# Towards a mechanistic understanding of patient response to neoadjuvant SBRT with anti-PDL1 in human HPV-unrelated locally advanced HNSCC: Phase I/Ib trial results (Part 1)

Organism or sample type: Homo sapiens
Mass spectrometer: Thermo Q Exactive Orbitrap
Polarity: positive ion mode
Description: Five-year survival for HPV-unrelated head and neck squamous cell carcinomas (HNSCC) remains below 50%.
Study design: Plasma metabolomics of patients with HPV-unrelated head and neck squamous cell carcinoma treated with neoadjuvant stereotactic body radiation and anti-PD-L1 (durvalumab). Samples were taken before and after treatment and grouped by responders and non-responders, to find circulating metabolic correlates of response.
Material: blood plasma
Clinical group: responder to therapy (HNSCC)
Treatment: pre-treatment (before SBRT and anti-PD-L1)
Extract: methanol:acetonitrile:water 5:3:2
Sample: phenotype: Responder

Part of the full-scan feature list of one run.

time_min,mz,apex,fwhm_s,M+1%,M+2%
3.09,611.167,2.5e4,21,-,-
3.09,241.074,1.7e4,6,-,-
3.09,156.065,1.6e4,14,-,-
3.09,168.065,1.5e4,9,-,-
3.09,259.130,1.4e4,3,-,-
3.09,429.088,1.1e4,8,-,-
3.09,391.284,2.5e4,8,-,-
3.09,138.055,2.4e4,5,-,-
3.09,158.081,1.9e4,18,-,-
3.09,299.079,1.9e4,14,-,-
3.09,224.067,1.6e4,18,-,-
3.09,170.081,1.6e4,23,-,-
3.09,669.175,1.4e4,4,-,-
3.10,83.486,3.4e4,3,-,-
3.10,281.051,1.3e4,4,-,-
3.11,124.059,1.6e4,10,-,-
3.11,164.094,1.5e4,3,-,-
3.11,83.081,4.8e4,7,-,-
3.11,264.090,2.8e4,10,-,-
3.11,334.310,2.7e4,5,-,-
3.11,269.211,2.1e4,8,-,-
3.11,206.067,2.0e4,8,-,-
3.11,215.128,1.8e4,2,-,-
3.11,71.025,1.7e4,3,-,-
3.11,135.075,1.6e4,6,-,-
3.11,248.059,1.5e4,17,-,-
3.12,346.009,1.8e4,3,-,-
3.12,297.242,1.6e4,8,-,-
3.12,701.558,1.5e4,5,-,-
3.12,170.096,1.2e4,2,-,-
3.12,123.043,2.0e4,5,-,-
3.13,628.194,1.0e5,2,57,35
3.13,315.079,1.7e4,5,-,-
3.13,161.078,1.7e4,10,-,-
3.13,766.573,1.6e4,5,-,-
3.14,123.069,1.8e4,7,-,-
3.14,595.135,1.5e4,11,-,-
3.14,99.044,1.5e4,8,-,-
3.14,184.957,1.5e4,6,-,-
3.14,113.060,4.7e4,4,-,-
3.14,86.037,1.9e4,10,-,-
3.15,80.949,1.6e5,21,-,-
3.15,82.946,5.8e4,21,-,-
3.15,366.373,3.7e4,4,-,-
3.15,83.082,3.6e4,5,-,-
3.15,115.076,1.9e4,2,-,-
3.15,164.069,1.5e4,6,-,-
3.15,203.093,1.5e4,15,-,-
3.15,166.134,1.3e4,3,-,-
3.16,96.922,2.5e4,14,-,-
3.16,76.059,1.5e4,5,-,-
3.16,805.553,1.5e4,6,-,-
3.16,186.131,1.4e4,6,-,-
3.17,122.925,1.6e4,5,-,-
3.18,113.060,4.1e4,2,-,-
3.18,108.081,3.5e4,9,-,-
3.18,281.165,2.7e4,17,-,-
3.18,555.176,2.4e4,13,-,-
3.18,785.586,2.2e4,10,-,-
3.18,757.555,1.7e4,6,-,-
3.18,224.067,1.6e4,5,-,-
3.18,340.394,1.5e4,6,-,-
3.19,431.384,4.1e4,3,-,-
3.19,445.367,3.4e4,3,-,-
3.19,178.097,1.5e4,3,-,-
3.19,245.114,1.9e4,7,-,-
3.19,110.080,1.7e4,10,-,-
3.20,103.132,1.2e4,3,-,-
3.21,281.051,1.4e4,3,-,-
3.21,109.076,2.1e5,17,-,-
3.21,129.102,3.2e4,4,-,-
3.22,86.037,2.6e4,7,-,-
3.22,115.076,1.4e4,4,-,-
3.22,90.092,1.3e4,3,-,-
3.23,430.380,1.3e5,5,-,-
3.23,429.373,4.7e4,3,-,-
3.23,356.070,2.1e4,3,-,-
3.23,151.087,1.7e4,4,-,-
3.23,213.142,1.6e4,3,-,-
3.23,241.074,1.5e4,6,-,-
3.23,129.122,1.5e4,4,-,-
3.23,111.021,1.5e4,6,-,-
3.23,142.089,1.4e4,2,-,-
3.23,830.563,1.4e4,5,-,-
3.24,82.042,3.5e4,9,-,-
3.24,164.094,1.8e4,8,-,-
3.24,178.117,1.8e4,3,-,-
3.24,113.060,5.6e4,5,-,-
3.24,374.098,1.7e4,13,-,-
3.25,240.232,2.3e4,27,-,-
3.25,132.066,1.6e4,5,-,-
3.25,595.135,1.6e4,2,-,-
3.26,298.082,2.3e4,29,-,-
3.26,71.025,1.6e4,5,-,-
3.27,104.107,2.5e5,3,-,-
3.27,121.975,3.0e4,13,-,-
3.27,191.129,2.5e4,6,-,-
3.27,135.075,2.2e4,6,-,-
3.27,134.045,1.8e4,13,-,-
3.27,127.123,1.7e4,6,-,-
3.28,85.068,3.5e4,22,-,-
3.28,137.095,2.1e4,10,-,-
3.28,206.067,2.1e4,12,-,-
3.28,154.093,1.7e4,4,-,-
3.28,155.081,3.3e4,19,-,-
3.28,142.134,2.3e4,15,-,-
3.28,158.154,2.1e4,6,-,-
3.28,133.076,2.1e4,10,-,-
3.28,100.113,2.1e4,13,-,-
3.28,110.522,2.1e4,4,-,-
3.28,131.053,1.9e4,13,-,-
3.28,70.041,1.9e4,20,-,-
3.29,109.076,2.8e5,4,-,-
3.29,113.108,1.3e5,11,-,-
3.29,808.582,7.5e4,5,-,-
3.29,101.108,6.5e4,3,-,-
3.29,114.103,5.9e4,4,-,-
3.29,112.095,4.0e4,30,-,-
3.29,89.071,4.0e4,31,-,-
3.29,186.087,3.9e4,30,-,-
3.29,217.104,3.4e4,26,-,-
3.29,75.101,3.3e4,15,-,-
3.29,180.113,2.8e4,2,-,-
3.29,268.263,2.2e4,19,-,-
3.29,130.098,2.2e4,18,-,-
3.29,217.120,2.1e4,4,-,-
3.29,169.108,2.1e4,20,-,-
3.29,805.553,2.0e4,2,-,-
3.29,91.051,2.0e4,3,-,-
3.29,538.149,1.9e4,3,-,-
3.29,236.114,1.8e4,4,-,-
3.29,256.263,1.9e4,5,-,-
3.30,130.061,5.7e4,29,-,-
3.30,83.082,4.6e4,10,-,-
3.30,638.336,3.1e4,3,-,-
3.30,155.056,2.3e4,14,-,-
3.30,103.956,2.1e4,15,-,-
3.30,121.040,2.0e4,10,-,-
3.30,85.053,1.9e4,12,-,-
3.31,113.060,6.6e4,5,-,-
3.31,142.123,1.8e4,3,-,-
3.31,178.072,2.8e4,5,-,-
3.31,82.639,2.4e4,4,-,-
3.31,299.079,1.9e4,5,-,-
3.31,150.077,1.8e4,4,-,-
3.31,208.119,1.7e4,4,-,-
3.31,178.117,1.6e4,5,-,-
3.32,97.053,3.4e4,8,-,-
3.33,519.139,9.4e4,35,-,-
3.33,103.051,6.3e4,39,-,-
3.33,141.053,4.1e4,29,-,-
3.33,143.045,3.7e4,29,-,-
3.33,239.104,2.5e4,5,-,-
3.33,161.078,2.3e4,1,-,-
3.33,124.059,2.3e4,3,-,-
3.33,178.080,2.0e4,3,-,-
3.33,115.076,1.7e4,5,-,-
3.33,85.062,1.7e4,4,-,-
3.33,143.930,9.3e4,33,-,-
3.33,463.130,7.3e4,34,-,-
3.33,155.093,5.6e4,12,-,-
3.33,82.638,5.4e4,7,-,-
3.33,83.486,5.4e4,3,-,-
3.33,101.061,5.0e4,29,-,-
3.33,180.090,4.9e4,31,-,-
3.33,184.957,2.4e4,6,-,-
3.33,159.113,2.4e4,31,-,-
3.33,89.035,1.7e4,2,-,-
3.33,177.109,1.5e4,4,-,-
3.34,223.988,2.9e4,26,-,-
3.34,158.081,2.4e4,11,-,-
3.34,794.564,2.1e4,2,-,-
3.34,247.096,1.6e4,4,-,-
3.35,788.610,2.5e4,2,-,-
3.35,139.123,2.6e4,24,-,-
3.35,96.081,1.8e4,4,-,-
3.35,86.074,1.4e4,3,-,-
3.36,154.086,2.9e4,26,-,-
3.36,135.092,2.0e4,2,-,-
3.36,108.064,2.0e4,4,-,-
3.36,199.988,2.0e4,4,-,-
3.36,208.083,1.9e4,6,-,-
3.36,429.088,1.9e4,2,-,-
3.36,152.071,2.4e4,17,-,-
3.37,542.321,2.5e4,4,-,-
3.37,259.130,1.9e4,3,-,-
3.38,127.062,1.9e4,24,-,-
3.38,149.071,3.2e4,32,-,-
3.38,203.112,2.0e4,9,-,-
3.39,520.139,4.4e4,31,-,-
3.39,126.079,4.0e4,28,-,-
3.39,110.080,2.2e4,13,-,-
3.39,153.113,1.9e5,13,-,-
3.39,297.082,1.2e5,53,-,-
3.39,125.108,9.5e4,12,-,-
3.39,155.129,8.7e4,20,-,-
3.39,216.124,4.9e4,8,-,-
3.39,446.120,4.8e4,28,-,-
3.39,204.124,4.7e4,29,-,-
3.39,279.159,4.0e4,31,-,-
3.39,73.077,3.6e4,27,-,-
3.39,181.145,3.6e4,9,-,-
3.39,127.106,3.5e4,13,-,-
3.39,150.128,2.8e4,30,-,-
3.39,156.113,2.2e4,4,-,-
3.39,391.284,2.2e4,6,-,-
3.39,805.552,1.7e4,4,-,-
3.39,555.175,1.7e4,4,-,-
3.40,177.077,2.7e5,31,-,-
3.40,200.093,2.3e5,31,-,-
3.40,202.109,2.1e5,30,-,-
3.40,123.067,1.8e5,31,-,-
3.40,191.093,1.5e5,13,-,-
3.40,174.090,1.4e5,31,-,-
3.40,159.067,1.3e5,27,-,-
3.40,188.093,1.3e5,30,-,-
3.40,195.088,1.2e5,31,-,-
3.40,176.093,1.1e5,30,-,-
3.40,204.088,1.1e5,30,-,-
3.40,132.056,1.0e5,29,-,-
3.40,180.077,9.7e4,31,-,-
3.40,173.082,9.6e4,12,-,-
3.40,190.071,9.3e4,31,-,-
3.40,174.077,8.7e4,9,-,-
3.40,151.061,8.7e4,31,-,-
3.40,186.077,8.7e4,1,-,-
3.40,181.108,8.4e4,29,-,-
3.40,214.109,7.8e4,5,-,-
3.40,593.157,7.5e4,31,-,-
3.40,187.098,6.9e4,12,-,-
3.40,182.092,6.5e4,20,-,-
3.40,227.104,6.1e4,5,-,-
3.40,183.088,5.7e4,28,-,-
3.40,232.119,5.6e4,2,-,-
3.40,146.117,4.8e4,2,-,-
3.40,153.085,4.8e4,30,-,-
3.40,160.087,4.8e4,9,-,-
3.40,143.081,4.4e4,36,-,-
3.40,150.086,4.1e4,5,-,-
3.40,203.093,4.0e4,13,-,-
3.40,216.088,4.0e4,13,-,-
3.40,255.232,3.8e4,12,-,-
3.40,215.104,3.8e4,30,-,-
3.40,239.104,3.7e4,3,-,-
3.40,136.083,3.6e4,14,-,-
3.40,202.072,3.4e4,25,-,-
3.40,230.103,3.4e4,20,-,-
3.40,257.114,3.2e4,17,-,-
3.40,189.101,3.1e4,9,-,-
3.40,178.097,3.0e4,14,-,-
3.40,201.101,3.0e4,14,-,-
3.40,133.076,3.0e4,23,-,-
3.40,212.093,2.8e4,6,-,-
3.40,213.088,2.6e4,5,-,-
3.40,298.082,2.5e4,10,-,-
3.40,595.156,2.4e4,14,-,-
3.40,374.098,2.4e4,4,-,-
3.40,248.059,2.2e4,5,-,-
3.40,269.211,2.2e4,8,-,-
3.40,170.096,2.1e4,8,-,-
3.41,94.053,2.8e5,34,-,-
3.41,111.056,2.7e5,35,-,-
3.41,97.064,2.6e5,31,-,-
3.41,153.090,2.5e5,31,-,-
3.41,118.050,2.4e5,50,-,-
3.41,82.053,2.3e5,32,-,-
3.41,98.048,2.3e5,29,-,-
3.41,159.076,2.2e5,51,-,-
3.41,127.087,1.9e5,31,-,-
3.41,177.113,1.7e5,30,-,-
3.41,102.055,1.5e5,37,-,-
3.41,150.103,1.5e5,30,-,-
3.41,131.082,1.2e5,43,-,-
3.41,141.079,1.2e5,64,-,-
3.41,178.085,1.2e5,31,-,-
3.41,137.046,1.2e5,53,-,-
3.41,73.040,1.1e5,32,-,-
3.41,268.104,9.9e4,53,-,-
3.41,98.061,8.0e4,34,-,-
3.41,165.090,7.9e4,14,-,-
3.41,97.053,6.9e4,1,-,-
3.41,149.023,5.7e4,28,-,-
3.41,207.124,5.7e4,17,-,-
3.41,158.092,5.6e4,11,-,-
3.41,125.084,5.5e4,31,-,-
3.41,67.030,4.9e4,23,-,-
3.41,110.084,4.9e4,27,-,-
3.41,207.088,4.8e4,13,-,-
3.41,283.263,4.4e4,16,-,-
3.41,389.111,4.4e4,20,-,-
3.41,86.037,4.4e4,5,-,-
3.41,147.079,4.2e4,12,-,-
3.41,165.031,4.1e4,31,-,-
3.41,149.045,3.9e4,27,-,-
3.41,231.135,3.6e4,4,-,-
3.41,227.154,3.3e4,24,-,-
3.41,219.107,3.1e4,31,-,-
3.41,178.991,3.1e4,4,-,-
3.41,164.094,3.1e4,11,-,-
3.41,129.055,3.0e4,19,-,-
3.41,192.101,3.0e4,31,-,-
3.41,464.131,2.9e4,26,-,-
3.41,87.045,2.5e4,27,-,-
3.41,164.069,2.3e4,18,-,-
3.41,81.054,2.2e4,5,-,-
3.41,224.012,2.1e4,8,-,-
3.41,130.098,1.9e4,7,-,-
3.41,194.112,1.6e4,5,-,-
3.41,142.097,8.0e4,12,-,-
3.41,416.364,4.5e4,6,-,-
3.41,70.041,3.2e4,24,-,-
3.41,158.081,2.6e4,7,-,-
3.41,142.134,2.6e4,5,-,-
3.41,611.167,2.3e4,26,-,-
3.41,157.097,2.1e4,10,-,-
3.42,264.090,3.4e4,16,-,-
3.42,89.507,1.7e4,3,-,-
3.42,142.123,1.7e4,3,-,-
3.42,173.078,2.5e4,11,-,-
3.43,310.310,8.6e4,4,-,-
3.43,99.019,5.2e4,4,-,-
3.43,83.025,3.7e4,29,-,-
3.43,147.079,3.2e4,2,-,-
3.44,108.045,2.8e4,16,-,-
3.44,156.065,2.1e4,4,-,-
3.44,160.080,1.7e4,3,-,-
3.44,208.083,1.9e4,2,-,-
3.45,281.165,2.6e4,17,-,-
3.45,746.568,9.1e4,4,-,-
3.45,109.102,2.0e4,3,-,-
3.46,82.066,1.7e5,31,-,-
3.46,126.055,7.5e4,34,-,-
3.46,144.065,5.8e4,34,-,-
3.46,77.043,5.7e4,20,-,-
3.46,128.071,4.8e4,33,-,-
3.46,179.056,4.6e4,17,-,-
3.46,130.086,4.5e4,39,-,-
3.46,114.043,3.8e4,28,-,-
3.46,97.053,3.8e4,5,-,-
3.46,106.050,3.8e4,20,-,-
3.46,168.113,3.5e4,32,-,-
3.46,114.079,3.2e4,20,-,-
3.46,243.099,3.0e4,31,-,-
3.46,322.077,2.9e4,31,-,-
3.46,147.078,2.9e4,2,-,-
3.46,94.041,2.6e4,9,-,-
3.46,126.074,2.6e4,29,-,-
3.46,206.067,2.2e4,3,-,-
3.46,89.035,1.8e4,4,-,-
3.46,85.061,1.7e4,4,-,-
3.47,373.097,9.5e4,33,-,-
3.47,224.063,5.8e4,32,-,-
3.47,125.059,3.3e4,31,-,-
3.47,151.087,2.3e4,4,-,-
3.47,127.123,2.2e4,5,-,-
3.47,247.096,1.8e4,3,-,-
3.47,82.638,4.0e4,13,-,-
3.47,169.977,2.5e4,3,-,-
3.47,184.957,2.2e4,5,-,-
3.47,542.320,2.0e4,2,-,-
3.48,166.134,2.7e4,19,-,-
3.48,804.551,2.7e4,2,-,-
3.49,137.071,1.0e5,3,-,-
3.49,119.061,9.3e4,18,-,-
3.49,146.071,9.0e4,18,-,-
3.49,355.070,7.5e4,31,-,-
3.49,162.066,6.6e4,17,-,-
3.49,189.077,5.0e4,2,-,-
3.49,147.078,4.2e4,3,-,-
3.49,148.074,3.5e4,31,-,-
3.49,224.011,3.2e4,3,-,-
3.49,212.093,3.1e4,2,-,-
3.49,164.105,2.7e4,5,-,-
3.49,176.082,2.6e4,2,-,-
3.49,153.066,2.5e4,28,-,-
3.49,175.061,2.5e4,9,-,-
3.49,595.135,2.4e4,13,-,-
3.49,121.040,2.1e4,8,-,-
3.50,105.045,1.1e5,28,-,-
3.50,72.065,7.0e4,31,-,-
3.50,124.040,6.6e4,19,-,-
3.50,108.069,6.5e4,31,-,-
3.50,122.059,6.2e4,29,-,-
3.50,139.087,5.7e4,31,-,-
3.50,140.058,5.4e4,21,-,-
3.50,136.074,5.0e4,27,-,-
3.50,167.930,3.1e4,12,-,-
3.50,138.055,2.7e4,23,-,-
3.50,248.059,2.3e4,9,-,-
3.50,198.077,2.1e4,3,-,-
3.50,236.114,1.9e4,3,-,-
3.50,243.135,1.8e4,2,-,-
3.50,119.047,1.5e4,3,-,-
3.51,758.569,2.2e5,3,-,-
3.51,782.568,2.0e5,3,-,-
3.51,761.588,1.2e5,2,-,-
3.51,111.079,1.0e5,32,-,-
3.51,808.582,9.1e4,3,-,-
3.51,806.568,8.8e4,3,-,-
3.51,850.250,7.3e4,2,82,85
